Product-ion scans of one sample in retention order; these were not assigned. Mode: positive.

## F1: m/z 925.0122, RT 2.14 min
m/z:
565.9639; 657.9576; 677.9766; 678.9838; 789.9870; 790.9929; 922.0081; 923.0134
Abund:
5; 5; 14; 4; 15; 5; 100; 45

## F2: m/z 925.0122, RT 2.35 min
m/z:
565.9614; 677.9757; 789.9907; 790.9879; 922.0094; 923.0134
Abund:
8; 11; 10; 4; 100; 41

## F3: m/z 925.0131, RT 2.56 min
m/z:
545.9547; 565.9587; 677.9731; 789.9898; 790.9949; 922.0121; 923.0141
Abund:
4; 7; 10; 18; 6; 100; 42

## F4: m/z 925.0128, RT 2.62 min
m/z:
565.9684; 677.9760; 789.9846; 791.0005; 922.0110; 923.0114
Abund:
7; 11; 9; 4; 100; 38

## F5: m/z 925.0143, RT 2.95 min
m/z:
565.9625; 677.9746; 789.9951; 790.9847; 922.0117; 923.0143
Abund:
8; 10; 9; 5; 100; 34

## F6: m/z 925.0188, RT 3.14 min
m/z:
453.9455; 565.9559; 677.9721; 789.9886; 922.0125; 923.0129
Abund:
5; 4; 7; 15; 100; 49

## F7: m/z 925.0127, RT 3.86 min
m/z:
321.9282; 565.9622; 677.9713; 678.9854; 789.9974; 922.0071; 923.0092
Abund:
4; 11; 7; 4; 13; 100; 38

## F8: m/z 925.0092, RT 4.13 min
m/z:
565.9639; 677.9767; 678.9892; 789.9929; 790.9965; 922.0093; 923.0084
Abund:
5; 6; 5; 11; 5; 100; 31

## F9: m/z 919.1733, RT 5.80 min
m/z:
250.9099; 321.9297; 453.9456; 543.9506; 545.9589; 565.9647; 657.9735; 677.9732; 678.9733; 789.9911
Abund:
21; 17; 19; 17; 13; 34; 16; 54; 19; 100

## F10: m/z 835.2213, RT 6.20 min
m/z:
147.0422; 163.0395; 241.0501; 247.0586; 259.0560; 271.0592; 273.0760; 301.0653; 375.0941; 463.1003
Abund:
33; 100; 28; 59; 69; 50; 80; 49; 30; 32

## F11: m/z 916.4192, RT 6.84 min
m/z:
110.0712; 226.1421; 253.1235; 319.1407; 387.1659; 501.2343; 520.2101; 571.3132; 707.3614; 916.4072
Abund:
46; 65; 63; 43; 44; 84; 61; 43; 56; 100

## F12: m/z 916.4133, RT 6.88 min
m/z:
226.1370; 235.1259; 436.0977; 451.4384; 549.6857; 565.9739; 650.6904; 677.9737; 724.3522; 789.9826
Abund:
38; 46; 42; 41; 46; 37; 46; 67; 35; 100

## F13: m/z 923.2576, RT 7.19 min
m/z:
250.9108; 321.9344; 453.9497; 545.9624; 565.9611; 566.9499; 677.9742; 678.9732; 789.9873; 790.9822
Abund:
15; 25; 19; 20; 51; 16; 69; 22; 100; 15

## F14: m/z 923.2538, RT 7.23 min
m/z:
339.9373; 377.1087; 433.9524; 453.9516; 545.9404; 565.9630; 657.9734; 677.9767; 789.9823; 790.9948
Abund:
17; 18; 18; 19; 24; 35; 45; 92; 100; 21

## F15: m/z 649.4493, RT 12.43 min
m/z:
136.8657; 159.9654; 242.9246; 252.8894; 320.8545; 346.2956; 523.6094; 585.3558; 605.2605; 649.4492
Abund:
4; 4; 8; 4; 5; 5; 4; 4; 5; 100

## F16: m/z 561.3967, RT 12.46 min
m/z:
219.1129; 254.2875; 343.1588; 366.9017; 442.8114; 476.3862; 492.7849; 498.3321; 545.3134; 561.3951
Abund:
6; 6; 7; 5; 8; 5; 6; 5; 6; 100

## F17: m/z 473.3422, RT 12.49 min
m/z:
130.9289; 251.0434; 251.8590; 289.2899; 307.1205; 325.1186; 352.8641; 360.8914; 464.8279; 473.3432
Abund:
9; 13; 6; 10; 9; 8; 7; 10; 8; 100

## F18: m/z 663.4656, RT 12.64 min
m/z:
134.0007; 164.9221; 184.8969; 252.8675; 311.2485; 320.8571; 365.2412; 610.0348; 654.1680; 663.4657
Abund:
6; 5; 5; 9; 5; 5; 7; 6; 5; 100

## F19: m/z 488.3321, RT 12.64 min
m/z:
172.1096; 193.0676; 226.9597; 246.9274; 343.2287; 375.8921; 376.8961; 406.7739; 486.3420; 488.3373
Abund:
30; 27; 36; 28; 29; 36; 27; 27; 27; 100

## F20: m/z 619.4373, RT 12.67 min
m/z:
107.0531; 155.1019; 200.9451; 226.9500; 267.8507; 353.2678; 437.7787; 572.1508; 599.5065; 619.4390
Abund:
5; 5; 4; 8; 5; 5; 4; 5; 5; 100

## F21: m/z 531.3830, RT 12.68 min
m/z:
95.0926; 156.0974; 174.8358; 261.1343; 276.2314; 306.2370; 387.7574; 465.3341; 497.3104; 531.3842
Abund:
7; 6; 7; 6; 6; 6; 5; 6; 5; 100

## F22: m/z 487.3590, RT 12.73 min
m/z:
148.0139; 191.7922; 199.0959; 230.1040; 273.1867; 442.3550; 443.9178; 445.9960; 485.1052; 487.3599
Abund:
9; 8; 7; 7; 7; 7; 8; 8; 10; 100

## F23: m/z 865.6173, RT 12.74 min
m/z:
226.9514; 264.9370; 351.0383; 352.0645; 362.9376; 446.3701; 462.7620; 582.8602; 709.3629; 865.6193
Abund:
36; 11; 14; 11; 15; 12; 11; 11; 11; 100

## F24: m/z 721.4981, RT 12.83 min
m/z:
180.9599; 200.9496; 226.9488; 264.9288; 320.8726; 335.1535; 363.2621; 686.4073; 691.3805; 721.5065
Abund:
11; 10; 16; 11; 14; 10; 12; 11; 10; 100

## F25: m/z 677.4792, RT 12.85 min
m/z:
330.9258; 343.1661; 395.8099; 440.4357; 443.7123; 444.3204; 509.4611; 561.9801; 618.9553; 677.4828
Abund:
8; 8; 6; 8; 7; 9; 7; 7; 6; 100

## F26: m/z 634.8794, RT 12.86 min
m/z:
158.9644; 162.1479; 226.9494; 227.9554; 229.1750; 294.9388; 436.3143; 552.3727; 590.0079; 633.1628
Abund:
52; 10; 100; 11; 10; 17; 11; 10; 13; 18

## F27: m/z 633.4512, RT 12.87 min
m/z:
158.9653; 226.9511; 294.9487; 297.2690; 320.8621; 466.4342; 545.7549; 602.4100; 613.0275; 633.4546
Abund:
19; 31; 6; 6; 6; 6; 7; 6; 6; 100

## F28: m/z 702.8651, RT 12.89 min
m/z:
129.9901; 158.9628; 167.0738; 226.8759; 226.9514; 230.9653; 294.9533; 365.1236; 633.4399; 685.7147
Abund:
11; 33; 11; 11; 100; 12; 11; 11; 15; 11

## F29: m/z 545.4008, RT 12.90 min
m/z:
238.8721; 257.8452; 263.2391; 338.6975; 372.1741; 417.8963; 419.1627; 495.3333; 539.8939; 545.4011
Abund:
4; 4; 4; 4; 4; 4; 4; 4; 4; 100

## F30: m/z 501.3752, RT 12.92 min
m/z:
158.9649; 159.9607; 163.0821; 226.9566; 289.3578; 296.8336; 367.7640; 408.2610; 464.8626; 501.3763
Abund:
2; 2; 2; 2; 3; 2; 3; 3; 2; 100

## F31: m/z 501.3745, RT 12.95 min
m/z:
158.9636; 159.9745; 160.9768; 184.8848; 215.1305; 226.9488; 421.2926; 485.2284; 494.4391; 501.3717
Abund:
10; 9; 8; 9; 9; 11; 10; 12; 8; 100

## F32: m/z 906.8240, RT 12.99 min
m/z:
158.9663; 221.9596; 226.9529; 294.9377; 362.9286; 405.8359; 430.9158; 431.9152; 498.9111; 904.6097
Abund:
11; 11; 100; 13; 50; 11; 17; 27; 13; 11

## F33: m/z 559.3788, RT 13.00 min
m/z:
110.0957; 184.8931; 218.1039; 279.2271; 286.8581; 287.9987; 394.1888; 404.6980; 545.3793; 559.3805
Abund:
41; 34; 42; 42; 39; 36; 35; 43; 44; 100

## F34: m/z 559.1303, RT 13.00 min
m/z:
149.0158; 210.0089; 223.0788; 281.0525; 287.0164; 299.1287; 414.2994; 557.3475; 557.4682; 559.1308
Abund:
5; 4; 5; 4; 5; 5; 5; 5; 6; 100

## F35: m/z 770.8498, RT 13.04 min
m/z:
125.1549; 158.9635; 226.9510; 230.9291; 255.0468; 294.9375; 362.9253; 395.1848; 435.2323; 473.2335
Abund:
9; 74; 100; 8; 11; 33; 24; 9; 9; 9

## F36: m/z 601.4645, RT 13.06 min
m/z:
156.9941; 158.9654; 162.9452; 226.9529; 242.9561; 298.9186; 434.3379; 475.1709; 543.3958; 601.4589
Abund:
10; 16; 8; 16; 9; 8; 9; 8; 9; 100

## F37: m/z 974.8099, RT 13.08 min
m/z:
158.9649; 185.8332; 226.9509; 227.9572; 294.9321; 296.8301; 362.9277; 430.9108; 498.9047; 521.1450
Abund:
18; 11; 100; 25; 9; 10; 32; 23; 22; 10

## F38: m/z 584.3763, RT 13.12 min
m/z:
133.0877; 243.9405; 259.1622; 445.2610; 501.3716; 547.8170; 554.3442; 555.5867; 582.4041; 584.3826
Abund:
10; 10; 12; 12; 11; 11; 10; 10; 11; 100

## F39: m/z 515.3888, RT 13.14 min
m/z:
107.9655; 184.8930; 226.9481; 267.0864; 310.9998; 441.6945; 449.3571; 463.5550; 513.4136; 515.3923
Abund:
4; 4; 4; 4; 4; 4; 4; 4; 29; 100

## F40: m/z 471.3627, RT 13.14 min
m/z:
129.9832; 152.9981; 200.9568; 204.0923; 329.1798; 384.7580; 441.9162; 460.7354; 469.3855; 471.3646
Abund:
6; 8; 6; 7; 6; 5; 5; 5; 18; 100

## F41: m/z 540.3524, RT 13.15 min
m/z:
129.9867; 134.9981; 161.0375; 184.8890; 199.0568; 200.9505; 226.9465; 252.8775; 267.9686; 540.3543
Abund:
8; 11; 8; 8; 8; 30; 16; 8; 9; 100

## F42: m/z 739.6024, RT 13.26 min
m/z:
158.9635; 226.9495; 227.9598; 265.9545; 308.9605; 371.1617; 381.2980; 382.3018; 444.3087; 737.4985
Abund:
11; 10; 5; 6; 5; 4; 100; 22; 6; 6

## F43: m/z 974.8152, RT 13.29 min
m/z:
158.9653; 226.9512; 294.9422; 331.2126; 346.7044; 362.9265; 430.9160; 498.8885; 503.2147; 702.8363
Abund:
32; 100; 15; 12; 11; 46; 58; 16; 19; 11

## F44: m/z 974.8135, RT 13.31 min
m/z:
158.9620; 203.8820; 226.9499; 294.9392; 299.9626; 362.9254; 430.9111; 498.9021; 566.8888; 702.8592
Abund:
15; 8; 100; 15; 8; 35; 31; 21; 19; 8

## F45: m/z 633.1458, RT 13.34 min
m/z:
158.9633; 184.8903; 220.1219; 226.9516; 362.9275; 429.2924; 441.1048; 631.1086; 631.4385; 633.1498
Abund:
45; 10; 7; 61; 13; 8; 8; 10; 14; 100

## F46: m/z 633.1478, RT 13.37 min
m/z:
120.9118; 158.9629; 166.0949; 221.1622; 226.9514; 267.1672; 310.3012; 498.8919; 610.7086; 633.1439
Abund:
5; 46; 5; 7; 100; 6; 8; 5; 6; 76

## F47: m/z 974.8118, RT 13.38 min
m/z:
158.9636; 226.9505; 228.9605; 294.9478; 314.8404; 362.9262; 430.9145; 431.9087; 498.8947; 512.8223
Abund:
38; 100; 13; 16; 9; 49; 80; 10; 13; 11

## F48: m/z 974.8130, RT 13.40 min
m/z:
158.9637; 202.0497; 226.9500; 294.9403; 362.9262; 430.9129; 498.8991; 536.4534; 566.8732; 634.9098
Abund:
37; 11; 100; 20; 42; 60; 31; 11; 17; 12

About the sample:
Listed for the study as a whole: Coussarea curvigemmia, Faramea occidentalis, Palicourea guianensis, Psychotria acuminata
Mass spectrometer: impact
Preparation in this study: Plant extracts analysed at 10x, 20x or 100x dilution by LC-MS/MS on a Bruker impact QTOF.
Dose: 100x dilution
Material: plant extract
Study: Psychotria Plant Extracts
Repository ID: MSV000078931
